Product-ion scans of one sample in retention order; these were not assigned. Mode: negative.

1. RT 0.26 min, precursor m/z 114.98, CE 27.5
70.93 1
96.96 2
114.94 100

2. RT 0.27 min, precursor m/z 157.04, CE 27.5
101.04 1
113.13 12
127.12 1
138.06 3
139.06 8
140.07 1
157.14 100

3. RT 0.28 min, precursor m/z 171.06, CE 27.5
59.08 2
70.09 1
78.92 1
83.06 1
84.95 1
96.85 1
98.83 2
101.09 2
106.04 1
108.89 4
109.85 1
113.03 3
123.87 1
125.09 13
125.92 4
127.14 31
128.16 1
129.14 1
140.39 3
141.03 1
143.14 4
151.23 4
152.04 5
153.03 32
171.04 100

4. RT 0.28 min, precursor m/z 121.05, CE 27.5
76.95 7
92.97 1
120.89 100

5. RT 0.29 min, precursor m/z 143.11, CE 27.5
98.82 5
99.86 1
114.04 1
125.07 7
143.05 100

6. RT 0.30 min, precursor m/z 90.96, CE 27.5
59.00 3
70.90 5
88.96 3
90.90 100

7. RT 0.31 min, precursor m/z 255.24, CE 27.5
110.88 3
127.12 2
134.07 2
136.95 3
178.05 6
183.72 2
193.12 2
197.07 3
209.00 2
209.94 4
210.84 7
215.17 7
225.21 5
227.26 2
233.06 7
235.23 9
235.93 24
237.02 100
237.94 3
241.49 2
245.02 11
245.85 3
246.82 2
254.86 27

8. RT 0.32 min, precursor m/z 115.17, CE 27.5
70.90 1
96.85 1
113.66 1
114.96 100

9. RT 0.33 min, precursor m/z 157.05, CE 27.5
100.94 1
112.85 10
125.03 2
127.91 1
129.02 1
130.09 1
137.88 1
139.12 4
157.05 100

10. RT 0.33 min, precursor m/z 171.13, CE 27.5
81.43 1
82.95 1
97.02 1
98.02 1
102.87 1
108.92 3
111.15 3
113.12 2
114.77 1
123.22 2
124.05 1
125.15 5
126.15 7
127.05 41
127.93 1
129.09 1
141.91 1
143.23 3
152.56 6
153.19 9
154.14 2
158.93 1
171.06 100

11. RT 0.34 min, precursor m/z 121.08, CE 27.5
77.00 4
92.94 1
121.04 100

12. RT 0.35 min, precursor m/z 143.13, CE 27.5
83.04 1
96.90 1
98.90 7
112.99 2
125.02 4
125.87 1
143.06 100

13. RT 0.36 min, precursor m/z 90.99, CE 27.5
58.92 6
71.02 8
89.04 3
91.00 100

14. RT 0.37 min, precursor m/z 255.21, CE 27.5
87.10 1
100.07 5
134.87 4
139.15 1
192.05 2
193.01 2
196.35 2
197.07 2
206.35 6
210.97 9
212.30 2
224.11 3
226.36 7
236.11 16
236.95 100
237.87 6
245.70 17
246.72 8
247.56 1
255.34 37

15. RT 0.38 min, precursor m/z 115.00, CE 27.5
70.97 1
96.84 1
114.94 100

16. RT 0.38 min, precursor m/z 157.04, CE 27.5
94.96 1
96.96 1
110.88 1
113.07 4
114.10 1
126.06 1
127.08 1
129.00 1
138.02 2
139.04 6
157.07 100

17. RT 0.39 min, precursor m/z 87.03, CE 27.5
86.99 100

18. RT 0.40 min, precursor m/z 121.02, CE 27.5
76.89 4
78.03 1
120.94 100

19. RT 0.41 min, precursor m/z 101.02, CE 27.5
56.91 1
101.00 100

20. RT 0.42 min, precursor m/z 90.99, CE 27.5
59.02 3
70.90 6
88.77 2
90.96 100

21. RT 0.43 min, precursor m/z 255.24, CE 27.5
163.09 3
167.01 3
169.11 1
179.40 2
182.83 5
183.63 1
191.93 4
193.00 3
195.09 1
210.76 10
211.66 1
233.97 5
235.96 9
237.01 100
237.87 6
242.85 6
245.06 11
245.91 17
255.15 40

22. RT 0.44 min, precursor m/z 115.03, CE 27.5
71.15 1
97.00 1
114.98 100

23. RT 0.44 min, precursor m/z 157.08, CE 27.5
84.95 1
113.00 6
117.13 1
126.96 1
129.03 1
138.97 6
157.06 100

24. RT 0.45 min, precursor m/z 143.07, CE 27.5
86.87 1
97.08 1
98.17 1
98.97 5
113.05 1
113.84 1
125.06 5
143.03 100

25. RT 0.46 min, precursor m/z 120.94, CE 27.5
77.00 4
92.93 1
121.02 100

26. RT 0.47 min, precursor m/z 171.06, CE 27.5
71.18 2
83.00 1
84.97 2
97.05 1
99.06 1
100.75 2
109.05 2
113.00 1
124.97 1
126.23 10
127.10 30
128.08 3
131.94 1
139.15 2
141.04 2
142.12 1
151.96 9
153.19 22
154.05 3
161.05 1
171.07 100

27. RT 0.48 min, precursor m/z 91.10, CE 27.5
59.08 4
70.96 8
88.90 2
91.02 100

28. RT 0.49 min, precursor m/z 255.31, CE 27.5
135.07 2
153.17 2
157.06 1
160.12 1
183.28 3
193.11 2
203.22 3
209.22 2
210.44 3
211.05 5
212.13 1
227.31 2
228.42 2
236.15 14
237.03 100
237.85 4
238.45 1
240.14 3
245.95 2
255.21 34

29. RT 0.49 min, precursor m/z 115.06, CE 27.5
71.02 2
97.00 1
114.94 100

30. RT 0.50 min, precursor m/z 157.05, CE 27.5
100.98 1
110.93 2
113.05 9
128.10 1
128.99 1
137.92 1
138.99 5
157.13 100

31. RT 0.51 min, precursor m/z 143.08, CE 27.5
86.86 1
96.92 1
97.94 1
99.05 3
114.05 1
115.10 1
124.99 6
143.05 100

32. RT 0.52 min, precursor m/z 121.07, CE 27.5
77.06 3
121.00 100

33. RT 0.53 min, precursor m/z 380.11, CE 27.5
158.88 10
176.90 1
180.93 3
264.01 5
282.09 100
283.02 9
292.04 2
335.39 2
336.06 11
360.98 3
362.02 12
362.95 2

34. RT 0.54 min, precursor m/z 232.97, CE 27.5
127.00 2
144.92 100
170.92 19
215.00 6

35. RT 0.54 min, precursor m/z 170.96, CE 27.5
126.98 100
170.99 4

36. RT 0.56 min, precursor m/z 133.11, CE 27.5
71.00 2
86.99 2
114.85 72
132.95 100

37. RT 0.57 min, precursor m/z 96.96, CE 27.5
79.01 1
97.01 100

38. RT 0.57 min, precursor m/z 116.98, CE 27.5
73.10 2
99.01 1
117.13 100

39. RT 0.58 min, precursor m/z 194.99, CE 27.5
96.94 6
176.99 100

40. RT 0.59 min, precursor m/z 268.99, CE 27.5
96.93 2
171.06 100
250.95 3

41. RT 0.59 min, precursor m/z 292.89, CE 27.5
194.92 100

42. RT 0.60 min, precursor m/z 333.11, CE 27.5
152.96 100
153.95 2
170.98 2
240.93 65
241.99 3

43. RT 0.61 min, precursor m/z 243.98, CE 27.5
96.85 100
144.96 1
146.11 74
168.05 4
180.19 2
181.30 27
181.99 61
197.09 2
198.31 7
199.51 66
225.14 1

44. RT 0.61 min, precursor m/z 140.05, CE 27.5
78.89 100
139.88 35

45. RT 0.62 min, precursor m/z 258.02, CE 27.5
153.03 2
168.03 2
170.93 100
195.81 3
213.74 3
238.97 4

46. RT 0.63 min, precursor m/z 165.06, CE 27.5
57.07 1
75.00 8
84.96 3
98.99 2
124.00 1
128.93 34
146.95 100
164.98 9

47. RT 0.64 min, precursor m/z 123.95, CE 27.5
123.91 100

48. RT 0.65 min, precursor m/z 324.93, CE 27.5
127.05 4
145.04 100
178.91 12

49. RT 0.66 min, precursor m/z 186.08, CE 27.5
89.06 6
90.05 9
90.98 16
91.96 25
93.05 22
104.08 7
110.75 8
116.07 19
117.07 15
117.99 8
121.17 5
121.92 14
123.00 20
124.01 45
125.16 8
135.01 13
136.02 6
141.12 6
146.00 16
147.01 49
147.96 55
149.02 17
153.89 6
155.03 12
165.36 8
166.10 44
167.08 100
167.98 49

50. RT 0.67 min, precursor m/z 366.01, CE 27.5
112.92 4
118.92 3
143.00 6
161.00 4
167.14 3
178.95 100
179.93 5
183.95 6
185.03 30
186.01 14
216.16 3
244.99 2
246.13 5
264.72 2
271.12 2
274.80 2
276.09 9
280.10 4
280.92 6
302.66 3
303.87 2
304.83 3
305.94 5
308.98 2
320.86 6
321.83 2
347.13 2
348.15 4

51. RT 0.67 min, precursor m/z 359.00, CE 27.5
130.96 3
148.92 3
171.04 9
173.65 3
175.00 3
179.00 6
207.68 4
220.72 39
237.03 4
238.99 3
242.09 10
246.95 3
268.79 3
271.92 3
272.97 49
274.00 100
274.94 42
276.00 4
286.80 3
288.86 15
289.86 10
296.71 13
302.03 5
314.06 5
314.88 8
330.24 3
340.19 3
341.06 7

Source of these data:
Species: Rattus norvegicus
Acquired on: Thermo Q Exactive Orbitrap
Material: brain tissue
Method: negative mode, reversed phase C18-PFP
Sample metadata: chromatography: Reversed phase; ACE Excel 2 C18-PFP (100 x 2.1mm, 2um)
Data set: Cocaine administration and withdrawal
